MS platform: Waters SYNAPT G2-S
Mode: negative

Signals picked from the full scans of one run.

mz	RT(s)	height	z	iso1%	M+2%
373.1104	112	1.8e5	-	-	-
450.7921	112	1.6e5	-	-	-
608.6976	112	8.9e4	-	-	-
490.7435	112	7.0e4	-	-	-
463.1001	114	5.6e5	1	24	-
221.0101	114	3.6e5	-	-	-
653.1483	114	1.3e5	-	-	-
273.9510	114	1.0e5	-	-	-
407.0606	114	9.0e4	-	-	-
208.9762	114	7.5e4	-	-	-
604.0970	114	7.0e4	-	-	-
354.8192	114	5.8e4	-	-	-
355.0720	114	5.6e4	-	-	-
586.7124	114	5.4e4	-	-	-
266.1495	114	3.6e4	-	-	-
370.7969	114	3.4e4	-	-	-
383.7637	114	3.1e4	-	-	-
492.1247	116	4.9e5	1	24	-
450.0738	116	3.1e5	1	27	-
270.0100	116	1.6e5	-	-	-
466.0509	116	1.6e5	-	-	-
368.7978	116	1.4e5	-	-	-
293.0855	116	1.3e5	-	-	-
830.1784	116	1.1e5	-	-	-
339.0732	116	1.0e5	-	-	-
238.9860	116	9.6e4	-	-	-
384.7713	116	8.3e4	-	-	-
242.9636	116	7.4e4	-	-	-
149.0452	116	7.4e4	-	-	-
223.0239	116	6.5e4	-	-	-
414.8422	116	6.4e4	-	-	-
287.0335	116	5.1e4	-	-	-
338.8447	116	4.8e4	-	-	-
520.6899	116	4.6e4	-	-	-
640.6439	116	4.2e4	-	-	-
270.1068	116	2.3e4	-	-	-
235.0801	118	1.4e5	-	-	-
303.0805	118	1.1e5	-	-	-
327.0870	118	9.9e4	-	-	-
262.0016	118	9.9e4	-	-	-
312.1172	118	7.6e4	-	-	-
277.0802	118	7.4e4	-	-	-
516.0909	118	7.0e4	-	-	-
322.9514	118	6.6e4	-	-	-
351.1258	118	6.1e4	-	-	-
438.0357	118	5.9e4	-	-	-
210.0390	118	5.3e4	-	-	-
218.1019	118	4.9e4	-	-	-
468.7601	118	4.1e4	-	-	-
288.0167	120	5.0e5	-	-	-
148.0396	120	2.1e5	-	-	-
541.1964	120	1.1e5	-	-	-
165.0547	120	1.1e5	-	-	-
371.0715	120	1.1e5	-	-	-
165.0205	120	5.3e4	-	-	-
250.9712	120	4.3e4	-	-	-
477.8460	120	3.2e4	-	-	-
218.0117	122	4.3e5	-	-	-
198.0397	122	3.7e5	-	-	-
357.0796	122	2.3e5	-	-	-
347.9458	122	1.6e5	-	-	-
639.1644	122	1.4e5	-	-	-
324.0918	124	5.0e5	-	-	-
256.0309	124	4.1e5	-	-	-
188.9857	124	3.9e5	-	-	-
263.0748	124	3.7e5	-	-	-
243.9900	124	2.7e5	-	-	-
422.0585	124	2.4e5	-	-	-
761.1487	124	1.2e5	-	-	-
202.0171	124	1.1e5	-	-	-
486.0861	124	7.8e4	-	-	-
194.9940	124	6.0e4	-	-	-
306.0860	124	5.8e4	-	-	-
698.1195	124	3.2e4	-	-	-
409.0438	126	3.9e5	-	-	-
241.0800	126	2.8e5	-	-	-
214.9999	126	1.5e5	-	-	-
279.9920	126	1.0e5	-	-	-
325.0996	126	6.4e4	-	-	-
220.0639	129	3.7e5	-	-	-
258.0422	129	2.5e5	-	-	-
289.0844	129	2.1e5	-	-	-
301.0532	129	1.9e5	-	-	-
244.9996	129	1.9e5	-	-	-
332.9682	129	1.9e5	-	-	-
154.9916	129	1.5e5	-	-	-
597.1089	129	1.1e5	-	-	-
289.0010	131	4.2e5	-	-	-
307.0113	131	9.0e4	-	-	-
456.8072	131	6.0e4	-	-	-
175.0596	131	5.5e4	-	-	-
380.9216	131	4.6e4	-	-	-
574.0873	131	4.6e4	-	-	-
280.9911	131	4.2e4	-	-	-
490.7400	131	4.2e4	-	-	-
232.0804	131	3.1e4	-	-	-
346.8151	133	5.4e5	-	-	-
423.0219	133	5.3e5	-	-	-
353.1060	133	2.6e5	-	-	-
248.8469	133	2.3e5	-	-	-
330.8420	133	2.2e5	-	-	-
153.0186	133	2.0e5	-	-	-
218.8956	133	1.6e5	-	-	-
466.7663	133	1.3e5	-	-	-
348.8126	133	1.1e5	-	-	-
317.0478	133	9.8e4	-	-	-
247.8398	133	9.7e4	-	-	-
374.0241	133	9.1e4	-	-	-
504.7175	133	8.3e4	-	-	-
482.7385	133	7.9e4	-	-	-
345.8133	133	6.6e4	-	-	-
433.0609	133	4.9e4	-	-	-
250.8450	133	4.5e4	-	-	-
234.8794	133	4.2e4	-	-	-
152.8951	133	4.1e4	-	-	-
344.8198	133	3.7e4	-	-	-
350.8077	133	3.6e4	-	-	-
347.8137	133	3.6e4	-	-	-
506.7150	133	3.1e4	-	-	-
378.0852	133	3.0e4	-	-	-
602.6865	133	2.8e4	-	-	-
926.3144	133	2.4e4	-	-	-
509.0748	135	5.5e5	-	-	-
273.1074	135	3.2e5	-	-	-
217.0170	135	3.1e5	-	-	-
463.0129	135	1.8e5	-	-	-
329.0848	135	1.7e5	-	-	-
151.0391	135	1.6e5	-	-	-
180.0651	135	1.5e5	-	-	-
478.9853	135	1.5e5	-	-	-
371.0743	135	1.4e5	-	-	-
187.1075	135	1.3e5	-	-	-
349.0702	135	1.1e5	-	-	-
511.0713	135	1.0e5	-	-	-
179.0342	135	9.7e4	-	-	-
319.0604	135	8.8e4	-	-	-
441.0416	135	8.5e4	-	-	-
351.0537	135	7.7e4	-	-	-
365.0452	135	6.8e4	-	-	-
243.8448	135	4.9e4	-	-	-
325.0043	135	4.8e4	-	-	-
602.1023	135	3.8e4	-	-	-
200.9353	135	3.0e4	-	-	-
329.0348	135	2.9e4	-	-	-
176.9352	135	2.5e4	-	-	-
442.1108	137	5.8e5	-	-	-
344.1436	137	3.8e5	1	18	-
411.1053	137	3.4e5	1	21	-
294.0637	137	3.0e5	-	-	-
218.0467	137	1.3e5	-	-	-
457.9974	137	1.2e5	-	-	-
292.0996	137	1.1e5	-	-	-
172.0606	137	7.2e4	-	-	-
541.1801	137	6.9e4	-	-	-
301.9794	137	5.0e4	-	-	-
240.9973	137	3.7e4	-	-	-
220.9587	139	5.3e5	-	-	-
221.0105	139	3.6e5	-	-	-
398.9421	139	2.7e5	-	-	-
417.8860	139	9.0e4	-	-	-
512.8740	139	6.2e4	-	-	-
400.9387	139	5.1e4	-	-	-
179.8817	139	5.0e4	-	-	-
180.9778	139	3.2e4	-	-	-
124.0402	141	5.9e5	1	8	-
183.0281	141	4.5e5	-	-	-
319.9161	141	2.0e5	-	-	-
359.0497	141	1.7e5	-	-	-
414.9080	141	1.7e5	-	-	-
131.0343	141	1.6e5	-	-	-
139.0391	141	1.2e5	-	-	-
303.9533	141	1.2e5	-	-	-
300.0308	141	8.1e4	-	-	-
416.8917	141	5.5e4	-	-	-
277.9803	141	3.9e4	-	-	-
138.0191	141	3.7e4	-	-	-
287.9782	143	3.4e5	-	-	-
284.0876	143	2.3e5	-	-	-
234.0417	143	1.2e5	-	-	-
286.9927	143	6.1e4	-	-	-
365.0531	143	6.0e4	-	-	-
443.1090	143	6.0e4	-	-	-
282.9537	143	5.9e4	-	-	-
390.9841	143	5.8e4	-	-	-
353.9875	143	4.7e4	-	-	-
246.0055	143	4.7e4	-	-	-
181.0496	145	5.6e5	-	-	-
203.9969	145	4.5e5	-	-	-
263.1575	145	4.4e5	-	-	-
156.0659	145	1.9e5	-	-	-
148.0402	145	1.8e5	-	-	-
158.0813	145	1.6e5	-	-	-
211.0267	145	1.3e5	-	-	-
437.9415	145	1.2e5	-	-	-
340.0129	145	1.1e5	-	-	-
113.0239	145	1.0e5	-	-	-
492.0982	145	9.8e4	-	-	-
176.0356	145	9.6e4	-	-	-
394.1264	145	9.4e4	-	-	-
128.0348	145	9.2e4	-	-	-
160.0064	145	8.2e4	-	-	-
469.9189	145	6.2e4	-	-	-
333.0755	145	5.2e4	-	-	-
110.0240	145	4.9e4	-	-	-
162.0219	145	4.8e4	-	-	-
244.0813	145	4.8e4	-	-	-
375.0241	145	4.4e4	-	-	-
358.1105	145	4.0e4	-	-	-
127.0393	145	3.4e4	-	-	-
399.0765	145	2.8e4	-	-	-
484.0774	147	4.5e5	-	-	-
303.0701	147	4.1e5	-	-	-
540.1716	147	1.7e5	-	-	-
616.1312	147	1.4e5	-	-	-
555.1038	147	1.2e5	-	-	-
241.9783	147	6.3e4	-	-	-
480.1359	147	5.7e4	-	-	-
474.0283	147	5.7e4	-	-	-
355.0678	147	5.4e4	-	-	-
556.1005	147	5.3e4	-	-	-
213.0056	147	4.9e4	-	-	-
337.0583	147	4.5e4	-	-	-
277.0875	147	4.3e4	-	-	-
199.0090	147	3.6e4	-	-	-
346.0689	147	2.4e4	-	-	-
348.9651	150	6.1e5	-	-	-
554.1146	150	5.2e5	-	-	-
326.9839	150	3.8e5	-	-	-
364.9391	150	3.3e5	-	-	-
460.0146	150	3.0e5	1	26	18
227.0022	150	2.8e5	-	-	-
424.0468	150	2.7e5	-	-	-
478.8718	150	2.5e5	-	-	-
147.0442	150	2.1e5	-	-	-
186.0763	150	2.0e5	-	-	-
347.0896	150	1.6e5	-	-	-
306.0796	150	1.1e5	-	-	-
380.9057	150	9.8e4	-	-	-
468.9147	150	9.5e4	-	-	-
612.1210	150	8.8e4	-	-	-
446.0294	150	8.4e4	-	-	-
295.9892	150	7.2e4	-	-	-
546.0530	150	6.3e4	-	-	-
383.0292	150	5.2e4	-	-	-
521.0817	150	4.3e4	-	-	-
253.0000	150	4.0e4	-	-	-
259.1286	152	5.2e5	1	13	-
293.0863	152	3.8e5	-	-	-
444.0407	152	3.5e5	1	19	-
165.0313	152	2.4e5	-	-	-
289.9981	152	2.3e5	-	-	-
414.9603	152	1.3e5	-	-	-
573.9471	152	9.0e4	-	-	-
495.0834	152	8.4e4	-	-	-
200.0017	152	8.0e4	-	-	-
238.9855	152	7.9e4	-	-	-
407.0601	152	7.1e4	-	-	-
153.0546	152	7.0e4	-	-	-
593.0562	152	4.4e4	-	-	-
179.0004	152	4.4e4	-	-	-
250.0726	152	4.2e4	-	-	-
175.0619	152	3.0e4	-	-	-
392.0634	152	2.3e4	-	-	-
223.0234	152	2.1e4	-	-	-
652.1191	154	5.3e5	1	32	-
288.0168	154	5.1e5	-	-	-
279.0163	154	3.8e5	-	-	-
373.0427	154	3.2e5	1	19	12
413.0365	154	2.8e5	-	-	-
175.0238	154	2.3e5	-	-	-
231.0795	154	1.5e5	-	-	-
429.0095	154	1.4e5	-	-	-
542.9432	154	1.2e5	-	-	-
164.0705	154	1.1e5	-	-	-
117.0550	154	1.0e5	-	-	-
503.0720	154	8.8e4	-	-	-
444.9720	154	8.7e4	-	-	-
363.0843	154	8.5e4	-	-	-
236.9901	154	8.3e4	-	-	-
276.0046	154	8.3e4	-	-	-
406.1309	154	7.8e4	-	-	-
361.0695	154	6.2e4	-	-	-
415.0266	154	5.2e4	-	-	-
154.0508	154	4.5e4	-	-	-
522.0960	154	4.5e4	-	-	-
393.0072	154	4.2e4	-	-	-
526.0806	154	3.7e4	-	-	-
349.1051	154	3.6e4	-	-	-
194.0443	154	3.5e4	-	-	-
455.0537	154	3.4e4	-	-	-
421.0390	154	2.7e4	-	-	-
330.0817	156	5.7e5	1	21	6
174.0222	156	4.7e5	-	-	-
254.9827	156	2.1e5	-	-	-
236.0583	156	1.8e5	-	-	-
274.0921	156	1.7e5	-	-	-
450.0354	156	1.1e5	-	-	-
410.0384	156	1.0e5	-	-	-
711.1854	156	7.6e4	-	-	-
308.9728	156	7.6e4	-	-	-
334.0186	156	6.9e4	-	-	-
125.0240	156	5.9e4	-	-	-
579.1123	156	5.8e4	-	-	-
474.9631	156	5.2e4	1	43	-
354.0502	156	5.0e4	-	-	-
545.1674	156	4.5e4	-	-	-
317.0497	156	3.8e4	-	-	-
124.0072	156	3.7e4	-	-	-
164.0381	156	3.5e4	-	-	-
246.0970	156	3.4e4	-	-	-
328.8110	156	2.2e4	-	-	-
191.0205	158	4.0e5	-	-	-
285.0600	158	3.9e5	-	-	-
225.0870	158	3.7e5	-	-	-
386.9982	158	3.2e5	1	16	-
484.9643	158	2.4e5	-	-	-
218.0119	158	2.2e5	-	-	-
167.0698	158	2.1e5	-	-	-
500.9369	158	1.9e5	-	-	-
516.9037	158	1.1e5	-	-	-
402.9757	158	9.1e4	-	-	-
486.9587	158	5.7e4	-	-	-
435.0563	158	5.3e4	-	-	-
181.0965	158	5.2e4	-	-	-
226.0871	158	4.7e4	-	-	-
343.1033	158	4.7e4	-	-	-
255.0578	158	2.8e4	-	-	-
188.0920	160	2.7e5	-	-	-
109.0290	160	2.7e5	-	-	-
507.1306	160	6.5e4	-	-	-
292.0938	160	6.4e4	-	-	-
605.0929	160	5.3e4	-	-	-
538.0008	160	4.0e4	-	-	-
345.0376	160	3.9e4	-	-	-
233.0193	162	2.5e5	-	-	-
297.0568	162	2.2e5	-	-	-
245.0031	162	1.4e5	-	-	-
196.8869	162	7.1e4	-	-	-
345.8130	162	5.8e4	-	-	-
152.8952	162	5.5e4	-	-	-
300.0362	162	3.4e4	-	-	-
367.7894	162	3.4e4	-	-	-
332.8376	162	3.2e4	-	-	-
278.8791	162	3.0e4	-	-	-
344.8197	162	3.0e4	-	-	-
370.7943	162	2.9e4	-	-	-
452.7872	162	2.7e4	-	-	-
312.8417	162	1.7e4	-	-	-
279.9948	164	5.6e5	-	-	-
320.0790	164	3.8e5	-	-	-
313.0549	164	3.0e5	1	17	-
386.1171	164	2.9e5	-	-	-
565.1788	164	1.8e5	-	-	-
262.9783	164	1.3e5	-	-	-
215.9968	164	1.2e5	-	-	-
448.9788	164	1.1e5	-	-	-
393.0147	164	1.1e5	-	-	-
193.0337	164	1.1e5	-	-	-
411.0341	164	9.9e4	1	39	-
348.8126	164	9.6e4	-	-	-
664.2183	164	9.6e4	1	35	-
168.8891	164	9.2e4	-	-	-
562.9134	164	7.5e4	-	-	-
270.8274	164	7.3e4	-	-	-
384.7686	164	6.2e4	-	-	-
472.7791	164	6.1e4	-	-	-
450.7940	164	5.7e4	-	-	-
566.0369	164	5.3e4	1	48	-
167.0411	164	5.3e4	-	-	-
338.8441	164	4.6e4	-	-	-
498.7079	164	4.5e4	-	-	-
456.8065	164	3.9e4	-	-	-
322.0780	164	3.9e4	-	-	-
520.6885	164	3.7e4	-	-	-
286.8016	164	3.4e4	-	-	-
436.8130	164	3.2e4	-	-	-
347.8134	164	3.0e4	-	-	-
490.7439	164	3.0e4	-	-	-
230.8443	164	2.8e4	-	-	-
332.0414	164	2.7e4	-	-	-
706.2242	164	2.5e4	-	-	-
390.7780	164	2.3e4	-	-	-
484.7360	164	2.0e4	-	-	-
386.7662	164	2.0e4	-	-	-
347.9446	164	1.9e4	-	-	-
249.8416	164	1.7e4	-	-	-
259.9865	166	4.3e5	-	-	-
211.0271	166	4.2e5	-	-	-
210.0255	166	4.1e5	-	-	-
294.0258	166	2.9e5	-	-	-
183.0291	166	1.6e5	-	-	-
439.0528	166	1.5e5	-	-	-
130.0865	166	1.2e5	-	-	-
423.9325	166	1.1e5	-	-	-
409.0450	166	9.2e4	-	-	-
116.9278	166	5.2e4	-	-	-
566.2532	166	5.2e4	-	-	-
369.0783	166	4.3e4	-	-	-
176.9246	166	4.0e4	-	-	-
569.1168	166	3.7e4	-	-	-
